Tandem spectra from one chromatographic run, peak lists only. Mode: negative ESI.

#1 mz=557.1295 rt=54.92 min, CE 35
strong (>30%): 510.325 513.199
medium (5-30%): 509.268
weak (<5%): 163.058 349.118 469.187 471.286 511.331

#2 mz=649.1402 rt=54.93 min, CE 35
strong (>30%): 473.387 553.389 589.318 604.240 605.126 631.332
medium (5-30%): 280.158 359.212 412.475 430.342 575.831 577.592 602.313 607.221 613.406 616.280 617.845 630.505

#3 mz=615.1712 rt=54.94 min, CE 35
strong (>30%): 425.161 427.226 469.233 471.127 509.315
medium (5-30%): 307.195 426.511 428.289 451.186 470.250 472.261 510.266 513.170 553.218 571.213
weak (<5%): 349.227 572.291 597.257

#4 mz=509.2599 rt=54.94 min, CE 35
strong (>30%): 421.331
medium (5-30%): 289.235 403.306 439.319
weak (<5%): 160.992 205.164 257.052 275.227 281.294 293.107 307.081 347.298 349.285 376.724 377.326 389.319 463.424 477.331

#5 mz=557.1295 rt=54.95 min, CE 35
strong (>30%): 510.284 513.102
weak (<5%): 162.989 349.237 469.264 471.228 511.354

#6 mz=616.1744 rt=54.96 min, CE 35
strong (>30%): 425.153 427.234 469.227 471.215 509.243
medium (5-30%): 307.156 349.158 426.301 428.228 451.276 470.306 472.247 510.331 513.203 553.199 571.156 572.328
weak (<5%): 306.134

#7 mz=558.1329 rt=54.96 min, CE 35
strong (>30%): 514.184
medium (5-30%): 455.696 513.022 540.423
weak (<5%): 269.279 273.269 348.922 350.381 413.421 431.253 437.316 456.903 484.449 485.228 498.146 511.570 515.574 539.445

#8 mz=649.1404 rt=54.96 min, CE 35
strong (>30%): 275.169 473.526 553.497 569.326 605.324 616.471 617.105 630.351 631.457
medium (5-30%): 313.242 419.246 501.535 517.767 524.581 572.499 576.380 595.615 629.210

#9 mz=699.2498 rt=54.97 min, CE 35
strong (>30%): 655.274
weak (<5%): 397.140 509.267 551.042 652.898 653.645

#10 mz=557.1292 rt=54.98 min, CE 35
strong (>30%): 514.237
medium (5-30%): 513.315
weak (<5%): 349.209 413.481 414.462 469.375 470.131 471.125 472.276 511.447 515.437 540.551

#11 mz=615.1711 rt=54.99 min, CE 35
strong (>30%): 425.175 427.242 428.330 469.190 471.141 509.246
medium (5-30%): 307.182 426.229 451.220 470.233 472.165 510.249 513.151 571.154
weak (<5%): 308.187 349.195 553.238 572.271

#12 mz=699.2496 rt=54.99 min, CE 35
strong (>30%): 655.290
weak (<5%): 397.247 509.249 549.276 551.256 653.100

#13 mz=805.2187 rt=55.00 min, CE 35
strong (>30%): 761.243

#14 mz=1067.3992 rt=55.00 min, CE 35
strong (>30%): 521.454 697.591 709.439 727.146 853.881 965.426 986.896 1037.562 1049.378 1050.158
medium (5-30%): 398.390 435.349 699.535 981.542 1023.296 1048.526

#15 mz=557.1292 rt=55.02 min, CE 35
strong (>30%): 513.125 514.132
weak (<5%): 163.053 349.222 350.203 470.415 471.242 472.081 511.449

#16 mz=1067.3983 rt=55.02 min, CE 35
strong (>30%): 695.019 764.366 773.395 881.001 905.513 923.318 964.338 1030.139 1049.317
medium (5-30%): 442.183 525.225 951.773 984.548 1021.447 1023.276

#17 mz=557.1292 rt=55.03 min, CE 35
strong (>30%): 514.604 515.213
medium (5-30%): 513.093
weak (<5%): 350.187 351.279 471.137 472.671 473.381

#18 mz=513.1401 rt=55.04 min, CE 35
strong (>30%): 162.974 349.207 469.185
medium (5-30%): 187.134 325.057 441.200
weak (<5%): 204.799 218.910 365.137 409.482 424.384 495.348

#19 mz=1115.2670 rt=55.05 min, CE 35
strong (>30%): 545.335 745.468
medium (5-30%): 481.541 503.243 552.548 563.376 569.469 727.294 821.385 869.215 909.257 1054.757

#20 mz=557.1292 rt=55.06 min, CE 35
strong (>30%): 515.251
medium (5-30%): 513.131 514.265
weak (<5%): 351.377 471.336 472.714 473.372

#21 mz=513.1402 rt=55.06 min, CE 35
strong (>30%): 163.030 349.198 469.276
medium (5-30%): 187.084 325.118
weak (<5%): 202.998 289.147 425.065 436.401

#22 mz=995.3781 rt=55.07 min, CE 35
strong (>30%): 607.275 755.189 950.239 951.453
medium (5-30%): 294.068 542.282 562.209 563.310 594.914 623.177 694.385 805.212 849.639 918.656 941.595 974.344 976.357 977.263

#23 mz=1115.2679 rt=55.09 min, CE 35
strong (>30%): 563.054 599.263 727.406 745.275 1028.755 1097.393
medium (5-30%): 951.237

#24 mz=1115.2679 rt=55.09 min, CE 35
strong (>30%): 513.042 557.117 721.418 727.305 1029.507 1071.355 1098.255
medium (5-30%): 468.996 482.240 545.371 558.705 563.594 745.433 746.371 981.253 1055.633 1072.831 1083.434

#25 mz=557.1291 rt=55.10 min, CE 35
strong (>30%): 515.199
medium (5-30%): 513.192 514.308
weak (<5%): 349.066 350.228 473.363

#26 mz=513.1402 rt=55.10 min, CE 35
strong (>30%): 163.057 349.174 469.210
medium (5-30%): 324.983
weak (<5%): 186.984 367.395 427.429

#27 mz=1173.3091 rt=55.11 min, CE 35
strong (>30%): 482.436 889.501 989.341 1129.719 1155.349
medium (5-30%): 899.074 1020.216 1154.230

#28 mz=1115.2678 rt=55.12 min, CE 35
strong (>30%): 545.193 745.374 1096.289

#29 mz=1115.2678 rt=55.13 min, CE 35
strong (>30%): 557.219 727.511 851.611 896.504 1018.342 1071.530 1072.183 1083.782
medium (5-30%): 563.383 564.421 565.462 578.500 746.641 764.570 809.487 931.477 939.992 1029.958

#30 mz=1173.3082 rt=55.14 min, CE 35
strong (>30%): 701.747 881.660 1010.166 1011.073 1018.775 1093.645
medium (5-30%): 1125.795 1129.331 1154.793

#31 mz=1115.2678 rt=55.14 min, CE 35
strong (>30%): 558.024 563.239 569.413 587.409 605.396 745.594 747.760 884.540 941.140 1030.687
medium (5-30%): 546.283 553.750 564.438 899.300 918.265 937.547 985.050 1072.331

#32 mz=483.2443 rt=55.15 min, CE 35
strong (>30%): 437.285

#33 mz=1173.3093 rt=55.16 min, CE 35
strong (>30%): 402.472 545.181 992.636 997.365 1010.387 1067.696 1155.693
medium (5-30%): 567.233 587.657 780.501 812.177 991.464 1043.508 1085.154 1128.814 1129.649 1137.323 1154.608

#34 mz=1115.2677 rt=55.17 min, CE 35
strong (>30%): 605.249 842.583 1038.560 1041.579 1072.569 1073.409
medium (5-30%): 552.561 688.415 717.644 747.216 917.564 990.570

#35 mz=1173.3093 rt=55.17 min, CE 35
strong (>30%): 922.309 1011.567 1085.390 1129.446 1130.265 1154.338
medium (5-30%): 464.258 564.391 830.969 862.599 1012.184 1017.584 1029.314 1039.902 1044.350

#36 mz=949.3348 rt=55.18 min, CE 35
strong (>30%): 905.382
weak (<5%): 815.373

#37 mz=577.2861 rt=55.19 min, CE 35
strong (>30%): 379.066 385.133 415.138 517.393 535.504 545.384
medium (5-30%): 203.205 269.318 372.992 397.476 445.223 447.397 457.232 491.315 531.471 559.095

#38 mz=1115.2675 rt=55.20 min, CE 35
strong (>30%): 371.016 563.227 630.414 728.542 763.308 819.859 941.781 979.420 1036.565 1072.036 1073.335 1098.376 1099.603
medium (5-30%): 405.070 601.430 1010.606 1030.222 1084.695

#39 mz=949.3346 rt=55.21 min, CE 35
strong (>30%): 905.372
weak (<5%): 815.280

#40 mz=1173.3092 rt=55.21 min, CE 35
strong (>30%): 464.279 726.218 742.364 754.324 783.248 915.426 1010.445 1011.448 1044.206 1086.168 1151.431 1155.623
medium (5-30%): 455.498 529.665 703.230 831.575 1088.228 1130.309

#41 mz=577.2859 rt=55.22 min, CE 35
strong (>30%): 457.333
medium (5-30%): 284.190 300.200 397.231 399.350 415.457 417.776 462.239 481.544 516.380 535.328

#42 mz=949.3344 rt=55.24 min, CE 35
strong (>30%): 905.457
weak (<5%): 743.532 815.211

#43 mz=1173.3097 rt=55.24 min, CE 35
strong (>30%): 545.056 612.306 910.066 1010.441 1011.503 1012.391 1044.473 1129.835
medium (5-30%): 403.183 557.340 615.556 679.530 703.725 734.399 997.585 1000.000 1124.511 1145.508

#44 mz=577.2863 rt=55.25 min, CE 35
strong (>30%): 531.373
weak (<5%): 457.321 546.367 549.634

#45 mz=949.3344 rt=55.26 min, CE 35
strong (>30%): 906.469
medium (5-30%): 816.378 905.589
weak (<5%): 606.489 699.160 744.530 801.262 815.540 889.037 931.498 932.360

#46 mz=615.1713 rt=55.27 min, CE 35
strong (>30%): 427.218 469.177 471.227 509.246
medium (5-30%): 307.190 349.183 425.212 451.264 513.205 553.289 571.248
weak (<5%): 325.262 381.089 389.270 555.252 597.248

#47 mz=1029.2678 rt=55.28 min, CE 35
strong (>30%): 443.321 659.281 703.402 835.257 867.309

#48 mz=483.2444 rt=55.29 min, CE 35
strong (>30%): 437.275

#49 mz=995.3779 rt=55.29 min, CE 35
strong (>30%): 950.453 951.389
medium (5-30%): 386.089 436.257 460.871 463.239 631.430 787.163 805.295 857.471 871.639 878.466 908.573 934.190 963.841 972.281 974.178 976.527

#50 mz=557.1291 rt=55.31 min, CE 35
strong (>30%): 513.112
weak (<5%): 163.062 349.142 469.131 471.238

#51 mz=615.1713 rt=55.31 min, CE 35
strong (>30%): 427.322 469.194 471.213 509.258
medium (5-30%): 307.128 349.199 425.112 513.190 571.169
weak (<5%): 322.906 325.165 389.173 407.165 451.242 553.198 597.316

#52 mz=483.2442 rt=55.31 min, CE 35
strong (>30%): 437.289

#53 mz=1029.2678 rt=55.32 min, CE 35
strong (>30%): 324.251 668.757 730.287 763.615 769.039 775.991 853.495 883.600 985.582 1011.650

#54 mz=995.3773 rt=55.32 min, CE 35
strong (>30%): 950.432 951.404
medium (5-30%): 513.220 545.172 815.382 858.589 879.657 896.614 907.164 909.325 947.235 965.661 976.834 977.618
weak (<5%): 522.191 556.474 819.448 885.621

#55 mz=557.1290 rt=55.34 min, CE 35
strong (>30%): 513.172
weak (<5%): 162.959 349.192 469.241 471.145

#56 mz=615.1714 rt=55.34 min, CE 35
strong (>30%): 427.233 469.207 471.101 509.318
medium (5-30%): 307.139 349.183 425.185 451.267 513.065 571.309
weak (<5%): 325.140 381.419 389.165 467.535 553.302 597.362

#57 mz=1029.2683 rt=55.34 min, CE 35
strong (>30%): 513.314 565.141 617.466 822.771 985.272 995.607
medium (5-30%): 893.746

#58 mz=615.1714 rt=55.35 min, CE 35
strong (>30%): 425.146 427.219 469.201 470.204 471.182 509.242
medium (5-30%): 307.094 349.166 426.273 428.264 451.233 472.268 510.326 513.343 571.209 572.184
weak (<5%): 512.727 553.150

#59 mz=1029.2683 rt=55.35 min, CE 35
strong (>30%): 477.414 511.675 653.570 757.695 859.971 934.821 986.136 1011.009
medium (5-30%): 327.220 606.371 721.572 908.268 1012.411

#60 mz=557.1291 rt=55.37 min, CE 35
strong (>30%): 513.098
medium (5-30%): 471.122
weak (<5%): 163.069 349.158 469.300

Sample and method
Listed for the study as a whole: Petroselinum crispum, blank sample
Acquired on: LTQ-FT (Thermo Fisher Scientific)
Sample: treatment: cultivation shelf grown; tissue: shoot; organism: Petroselinum crispum
Data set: LC-MS analysis of parsley
